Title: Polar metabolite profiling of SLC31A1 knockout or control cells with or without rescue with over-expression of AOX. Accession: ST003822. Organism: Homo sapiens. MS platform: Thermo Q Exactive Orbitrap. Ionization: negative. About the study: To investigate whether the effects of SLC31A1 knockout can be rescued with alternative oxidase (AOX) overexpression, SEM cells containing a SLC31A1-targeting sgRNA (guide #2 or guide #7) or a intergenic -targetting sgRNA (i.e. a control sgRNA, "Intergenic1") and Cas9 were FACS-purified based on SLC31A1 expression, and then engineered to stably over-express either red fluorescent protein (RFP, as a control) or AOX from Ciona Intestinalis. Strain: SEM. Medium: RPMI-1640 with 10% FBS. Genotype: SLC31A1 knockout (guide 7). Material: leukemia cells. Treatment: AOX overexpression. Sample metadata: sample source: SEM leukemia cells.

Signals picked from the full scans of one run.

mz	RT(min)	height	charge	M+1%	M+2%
331.031	13.51	4.4e5	-	-	-
273.025	13.51	2.5e5	-	-	-
257.982	13.57	8.0e4	-	-	-
153.113	13.59	8.1e4	-	-	-
259.010	13.62	2.2e5	1	13	-
445.063	13.64	9.4e4	-	-	-
463.074	13.64	7.6e4	-	-	-
285.026	13.67	2.3e5	1	16	-
257.982	13.69	7.2e4	-	-	-
393.032	13.72	1.3e5	-	-	-
370.042	13.72	7.8e4	-	-	-
442.933	13.77	7.9e4	-	-	-
336.058	13.77	7.4e4	1	11	-
271.010	13.79	2.1e5	1	12	-
395.048	13.79	7.5e4	-	-	-
359.063	13.82	1.1e5	1	16	-
257.982	13.88	8.8e4	-	-	-
128.035	13.90	9.6e5	-	-	-
541.068	13.90	1.3e5	1	26	-
275.041	13.92	8.4e5	1	12	2
257.982	14.00	8.2e4	-	-	-
214.000	14.06	3.9e5	1	11	-
254.982	14.06	1.8e5	-	-	-
195.087	14.08	2.5e5	-	-	-
369.199	14.08	8.7e4	-	-	-
235.079	14.08	8.5e4	-	-	-
205.095	14.08	8.0e4	-	-	-
131.083	14.11	6.7e5	-	-	-
170.010	14.11	1.3e5	-	-	-
183.113	14.13	7.2e5	-	-	-
178.060	14.13	1.2e5	-	-	-
445.063	14.13	9.1e4	-	-	-
156.078	14.13	7.5e4	-	-	-
138.094	14.16	1.4e5	-	-	-
116.929	14.18	3.1e5	-	-	-
405.069	14.21	1.1e5	-	-	-
257.982	14.26	1.3e6	-	-	-
306.986	14.26	1.0e6	1	11	-
88.988	14.26	9.7e5	-	-	-
364.992	14.26	2.5e5	1	17	-
152.989	14.26	2.5e5	-	-	-
259.985	14.26	2.0e5	-	-	-
207.015	14.26	1.3e5	-	-	-
350.976	14.26	1.1e5	-	-	-
417.069	14.33	1.5e5	-	-	-
194.906	14.34	2.9e5	-	-	-
272.883	14.34	7.3e4	-	-	-
507.064	14.46	1.2e5	1	22	-
373.042	14.49	1.3e5	1	14	-
254.982	14.55	9.2e4	-	-	-
198.955	14.57	1.3e5	-	-	-
213.982	14.70	4.0e5	-	-	-
366.971	14.70	1.1e5	1	15	-
167.976	14.70	9.0e4	-	-	-
212.973	14.70	8.2e4	-	-	-
378.989	14.72	1.1e5	1	14	-
322.981	14.73	1.3e5	-	-	-
168.984	14.73	9.9e4	-	-	-
444.948	14.75	1.0e5	1	22	17
432.943	14.75	8.9e4	-	-	-
258.921	14.80	1.8e5	-	-	-
275.041	14.80	1.4e5	-	-	-
289.057	14.96	8.3e4	-	-	-
503.049	15.00	1.0e5	1	23	19
335.008	15.04	1.1e5	-	-	-
382.966	15.08	1.1e5	-	-	-
129.020	15.09	1.2e6	-	-	-
75.009	15.09	3.8e5	-	-	-
80.965	15.11	6.6e5	-	-	-
141.002	15.11	1.5e5	-	-	-
228.999	15.14	1.2e5	-	-	-
479.069	15.16	1.2e5	1	23	-
257.982	15.32	8.2e4	-	-	-
80.965	15.35	6.7e5	-	-	-
128.035	15.48	8.8e5	-	-	-
96.970	15.48	3.4e5	-	-	-
363.978	15.52	2.1e5	-	-	-
128.035	15.66	8.4e5	-	-	-
110.025	15.66	2.3e5	-	-	-
406.903	15.71	1.4e5	-	-	-
135.945	15.71	9.9e4	-	-	-
381.988	15.73	1.4e5	-	-	-
166.055	15.76	9.8e4	-	-	-
128.035	15.89	8.0e5	-	-	-
127.004	15.97	4.5e5	-	-	-
91.022	15.99	4.5e5	-	-	-
237.125	15.99	1.1e5	-	-	-
533.059	15.99	9.7e4	-	-	-
75.009	16.05	3.6e5	-	-	-
128.035	16.07	8.0e5	-	-	-
80.965	16.07	6.7e5	-	-	-
127.004	16.07	4.6e5	-	-	-
89.025	16.10	7.7e5	-	-	-
96.970	16.10	3.9e5	-	-	-
154.948	16.18	2.7e5	-	-	-
173.958	16.20	8.3e4	-	-	-
328.926	16.25	2.1e5	-	-	-
128.035	16.25	7.8e5	-	-	-
172.958	16.30	6.9e5	-	-	-
96.970	16.30	3.4e5	-	-	-
357.011	16.43	8.9e4	1	18	-
127.004	16.43	4.8e5	-	-	-
75.009	16.43	3.5e5	-	-	-
127.004	16.54	3.8e5	-	-	-
298.914	16.62	9.1e4	-	-	-
110.025	16.69	2.4e5	-	-	-
127.004	16.72	4.6e5	-	-	-
314.887	16.72	9.3e4	1	21	15
80.965	16.80	6.4e5	-	-	-
250.948	16.80	1.7e5	-	-	-
89.025	16.82	7.5e5	-	-	-
75.009	16.82	3.6e5	-	-	-
232.925	16.82	1.4e5	-	-	-
91.022	16.85	4.4e5	-	-	-
127.004	16.93	4.1e5	-	-	-
180.958	17.06	9.9e4	-	-	-
128.036	17.08	8.1e5	-	-	-
172.971	17.16	1.2e5	-	-	-
129.020	17.18	9.7e5	-	-	-
128.035	17.18	8.2e5	-	-	-
94.993	17.24	2.5e5	-	-	-
365.994	17.26	1.3e5	-	-	-
254.919	17.26	9.8e4	-	-	-
154.960	17.26	9.5e4	-	-	-
204.914	17.37	9.2e4	-	-	-
129.020	17.44	1.0e6	-	-	-
89.025	17.44	7.0e5	-	-	-
94.993	17.47	2.7e5	-	-	-
246.930	17.47	9.0e4	1	15	-
127.004	17.50	4.2e5	-	-	-
244.906	17.50	9.9e4	-	-	-
310.878	17.52	8.8e4	-	-	-
75.009	17.57	3.4e5	-	-	-
120.972	17.57	8.2e4	-	-	-
80.012	17.62	1.2e6	-	-	-
121.041	17.65	8.4e4	-	-	-
845.230	17.67	9.4e4	2	63	-
140.036	17.70	1.1e5	-	-	-
246.930	17.70	8.3e4	-	-	-
966.018	17.72	1.5e5	-	-	-
182.989	17.72	1.4e5	-	-	-
170.995	17.72	8.7e4	-	-	-
363.887	17.72	7.1e4	-	-	-
138.020	17.75	1.3e6	-	-	-
162.904	17.75	1.7e5	-	-	-
188.948	17.75	1.5e5	-	-	-
248.895	17.75	1.4e5	-	-	-
91.638	17.75	1.4e5	-	-	-
163.018	17.75	9.4e4	-	-	-
122.931	17.75	8.6e4	-	-	-
84.991	17.77	1.4e5	-	-	-
140.934	17.77	1.4e5	-	-	-
103.413	17.77	1.2e5	-	-	-
200.958	17.77	1.2e5	-	-	-
182.005	17.77	9.5e4	-	-	-
412.887	17.77	8.0e4	-	-	-
139.001	17.77	7.9e4	-	-	-
73.978	17.77	7.8e4	-	-	-
335.931	17.77	7.2e4	-	-	-
144.976	17.80	1.0e6	-	-	-
286.891	17.80	4.7e5	-	-	-
162.967	17.80	4.6e5	-	-	-
124.972	17.80	3.0e5	-	-	-
392.856	17.80	2.8e5	-	-	-
225.969	17.80	2.1e5	-	-	-
803.074	17.80	2.1e5	-	-	-
377.911	17.80	1.8e5	-	-	-
182.923	17.80	1.8e5	-	-	-
288.888	17.80	1.7e5	-	-	-
334.914	17.80	1.6e5	-	-	-
600.816	17.80	1.5e5	-	-	-
865.733	17.80	1.4e5	-	-	-
648.121	17.80	1.0e5	-	-	-
349.390	17.80	9.7e4	-	-	-
142.997	17.80	7.6e4	-	-	-
180.926	17.82	4.7e5	-	-	-
898.211	17.82	2.6e5	-	-	-
227.022	17.82	1.9e5	-	-	-
220.919	17.82	1.7e5	-	-	-
182.010	17.82	1.1e5	-	-	-
268.974	17.82	1.0e5	-	-	-
284.959	17.82	7.2e4	-	-	-
296.920	17.85	7.3e5	-	-	-
362.892	17.85	6.7e5	-	-	-
246.898	17.85	4.3e5	-	-	-
127.004	17.85	2.7e5	-	-	-
633.799	17.85	2.4e5	-	-	-
162.905	17.85	2.3e5	-	-	-
315.402	17.85	2.3e5	-	-	-
354.860	17.85	1.7e5	-	-	-
334.733	17.85	1.1e5	-	-	-
394.853	17.85	8.9e4	-	-	-
613.302	17.87	4.9e5	-	-	-
468.856	17.87	3.7e5	-	-	-
400.924	17.87	2.5e5	-	-	-
580.314	17.87	2.0e5	2	79	-
294.870	17.87	1.8e5	-	-	-
228.956	17.87	1.8e5	-	-	-
420.865	17.87	1.5e5	-	-	-
590.816	17.87	1.2e5	-	-	-
417.903	17.87	1.2e5	-	-	-
612.698	17.87	7.9e4	-	-	-
140.978	17.87	1.4e6	-	-	-
277.925	17.87	1.2e6	-	-	-
453.851	17.87	1.2e6	-	-	-
754.088	17.87	7.2e5	-	-	-
162.967	17.87	5.2e5	-	-	-
772.251	17.87	5.0e5	-	-	-
845.230	17.87	3.6e5	-	-	-
352.863	17.87	3.2e5	-	-	-
686.782	17.87	3.1e5	-	-	-
825.064	17.87	2.5e5	-	-	-
838.398	17.87	2.4e5	-	-	-
229.025	17.87	2.0e5	-	-	-
311.939	17.87	1.7e5	-	-	-
699.778	17.87	1.6e5	-	-	-
100.219	17.87	1.2e5	-	-	-
246.981	17.87	1.1e5	-	-	-
70.313	17.87	1.0e5	-	-	-
335.060	17.87	9.7e4	-	-	-
401.082	17.87	9.5e4	-	-	-
560.318	17.89	4.6e5	-	-	-
654.791	17.89	4.3e5	-	-	-
400.814	17.89	2.2e5	-	-	-
628.832	17.89	1.9e5	-	-	-
187.956	17.89	1.6e6	-	-	-
844.729	17.89	1.5e6	-	-	-
96.988	17.89	1.5e6	-	-	-
184.968	17.89	1.3e6	-	-	-
206.950	17.89	1.1e6	-	-	-
82.975	17.89	1.0e6	-	-	-
864.725	17.89	6.9e5	-	-	-
163.994	17.89	6.3e5	-	-	-
633.298	17.89	5.6e5	-	-	-
150.963	17.89	3.8e5	-	-	-
895.374	17.89	3.7e5	-	-	-
99.006	17.89	3.5e5	-	-	-
134.973	17.89	3.5e5	-	-	-
706.785	17.89	3.1e5	-	-	-
840.765	17.89	1.8e5	-	-	-
82.973	17.89	1.7e5	-	-	-
909.716	17.89	1.2e5	-	-	-
402.373	17.89	1.0e5	-	-	-
645.293	17.89	1.0e5	-	-	-
87.974	17.89	8.6e4	-	-	-
271.962	17.89	8.0e4	-	-	-
692.786	17.91	2.7e5	-	-	-
571.822	17.91	1.9e5	-	-	-
646.791	17.91	1.2e5	-	-	-
698.277	17.91	1.0e5	-	-	-
335.931	17.91	8.2e4	-	-	-
758.760	17.92	1.4e6	1	29	-
579.812	17.92	1.4e6	-	-	-
482.872	17.92	1.3e6	1	13	-
312.915	17.92	1.2e6	-	-	-
256.927	17.92	1.2e6	-	-	-
227.948	17.92	1.1e6	-	-	-
480.853	17.92	1.0e6	-	-	-
897.710	17.92	1.0e6	-	-	-
190.955	17.92	9.9e5	-	-	-
802.743	17.92	7.9e5	-	-	-
526.829	17.92	7.0e5	-	-	-
484.851	17.92	6.4e5	-	-	-
983.679	17.92	6.0e5	-	-	-
442.866	17.92	5.7e5	-	-	-
124.002	17.92	5.6e5	-	-	-
686.282	17.92	5.5e5	-	-	-
588.837	17.92	5.3e5	-	-	-
970.689	17.92	5.2e5	-	-	-
295.406	17.92	4.8e5	-	-	-
408.884	17.92	4.5e5	-	-	-
666.283	17.92	4.4e5	2	132	-
147.963	17.92	4.3e5	-	-	-
653.799	17.92	4.2e5	-	-	-
673.801	17.92	3.9e5	-	-	-
91.639	17.92	3.8e5	-	-	-
825.232	17.92	3.8e5	-	-	-
792.246	17.92	3.4e5	-	-	-
454.352	17.92	2.7e5	-	-	-
84.991	17.92	1.8e5	-	-	-
73.978	17.92	1.8e5	-	-	-
866.724	17.92	1.7e5	-	-	-
76.200	17.92	1.2e5	-	-	-
498.819	17.92	1.2e5	-	-	-
400.655	17.92	1.1e5	-	-	-
690.280	17.92	1.0e5	-	-	-
611.816	17.92	1.0e5	-	-	-
83.726	17.92	9.9e4	-	-	-
72.535	17.92	9.5e4	-	-	-
411.885	17.92	9.1e4	-	-	-
246.930	17.92	9.0e4	-	-	-
523.866	17.92	7.8e4	-	-	-
73.728	17.92	7.5e4	-	-	-
465.856	17.94	7.7e5	1	9	-
230.948	17.94	1.6e5	-	-	-
383.889	17.94	1.3e5	-	-	-
574.821	17.94	1.2e5	-	-	-
226.018	17.94	1.5e6	-	-	-
908.713	17.94	1.3e6	-	-	-
860.054	17.94	6.1e5	-	-	-
719.267	17.94	5.7e5	2	135	-
838.064	17.94	5.6e5	-	-	-
767.419	17.94	4.9e5	-	-	-
244.963	17.94	4.2e5	-	-	-
156.955	17.94	3.1e5	-	-	-
726.780	17.94	2.6e5	-	-	-
165.974	17.94	2.2e5	-	-	-
271.946	17.94	2.0e5	-	-	-
751.260	17.94	1.9e5	-	-	-
878.216	17.94	1.8e5	-	-	-
845.731	17.94	1.7e5	-	-	-
103.414	17.94	1.6e5	-	-	-
96.977	17.94	1.6e5	-	-	-
81.991	17.94	1.5e5	-	-	-
100.002	17.94	1.4e5	-	-	-
122.931	17.94	1.2e5	-	-	-
363.887	17.94	1.0e5	-	-	-
522.863	17.96	6.4e5	-	-	-
620.816	17.96	2.7e5	-	-	-
334.939	17.96	2.3e5	-	-	-
567.833	17.96	2.1e5	-	-	-
228.913	17.96	1.6e5	-	-	-
335.398	17.96	1.6e5	-	-	-
294.877	17.96	1.3e5	-	-	-
478.858	17.96	8.7e4	-	-	-
586.820	17.96	8.1e4	-	-	-
272.922	17.97	9.1e5	-	-	-
789.409	17.97	6.5e5	-	-	-
343.897	17.97	6.0e5	-	-	-
950.694	17.97	5.4e5	-	-	-
683.444	17.97	5.0e5	-	-	-
237.932	17.97	4.4e5	-	-	-
185.976	17.97	3.6e5	-	-	-
739.763	17.97	3.3e5	-	-	-
481.888	17.97	3.3e5	-	-	-
243.980	17.97	3.2e5	-	-	-
754.423	17.97	3.1e5	-	-	-
772.752	17.97	3.0e5	-	-	-
489.854	17.97	2.6e5	-	-	-
211.953	17.97	2.1e5	-	-	-
388.888	17.97	2.0e5	-	-	-
760.761	17.97	1.9e5	-	-	-
387.879	17.97	1.9e5	-	-	-
306.922	17.97	1.5e5	-	-	-
803.074	17.97	1.5e5	3	107	-
434.856	17.97	1.3e5	-	-	-
182.005	17.97	1.3e5	-	-	-
131.035	17.97	1.2e5	-	-	-
555.826	17.97	1.2e5	-	-	-
661.452	17.97	1.2e5	-	-	-
305.920	17.97	1.1e5	-	-	-
310.954	17.97	1.1e5	-	-	-
253.927	17.99	1.5e6	-	-	-
399.885	17.99	1.3e6	-	-	-
505.849	17.99	3.7e5	-	-	-
294.939	17.99	1.7e5	-	-	-
334.863	17.99	1.6e5	-	-	-
228.951	17.99	1.5e5	-	-	-
334.930	17.99	1.5e5	-	-	-
360.895	17.99	1.3e5	-	-	-
600.817	17.99	1.1e5	-	-	-
297.915	17.99	1.1e5	-	-	-
401.370	17.99	1.4e6	-	-	-
348.388	17.99	1.4e6	-	-	-
441.865	17.99	1.0e6	-	-	-
877.714	17.99	1.0e6	-	-	-
164.978	17.99	9.6e5	-	-	-
375.923	17.99	5.2e5	-	-	-
732.095	17.99	4.0e5	-	-	-
873.385	17.99	3.8e5	-	-	-
865.732	17.99	2.7e5	-	-	-
163.015	17.99	2.6e5	-	-	-
932.700	17.99	2.3e5	-	-	-
449.862	17.99	2.2e5	-	-	-
188.948	17.99	1.9e5	-	-	-
182.989	17.99	1.9e5	-	-	-
378.887	17.99	1.6e5	-	-	-
694.805	17.99	1.5e5	-	-	-
590.817	17.99	1.5e5	-	-	-
246.943	17.99	1.2e5	-	-	-
76.200	17.99	1.2e5	-	-	-
102.990	17.99	1.2e5	-	-	-
369.386	17.99	1.1e5	-	-	-
335.060	17.99	9.6e4	-	-	-
587.853	17.99	8.4e4	-	-	-
83.014	17.99	7.7e4	-	-	-
697.108	18.01	8.4e4	-	-	-
171.961	18.02	7.9e5	-	-	-
739.263	18.02	5.4e5	-	-	-
402.885	18.02	4.0e5	-	-	-
188.956	18.02	1.6e5	-	-	-
984.181	18.02	1.1e5	-	-	-
684.113	18.02	1.0e5	-	-	-
98.025	18.02	1.0e5	-	-	-
228.014	18.02	9.7e4	-	-	-
255.943	18.04	7.4e4	-	-	-
696.775	18.04	3.2e5	-	-	-
683.779	18.04	2.1e5	-	-	-
812.749	18.04	1.4e5	-	-	-
103.414	18.04	1.2e5	-	-	-
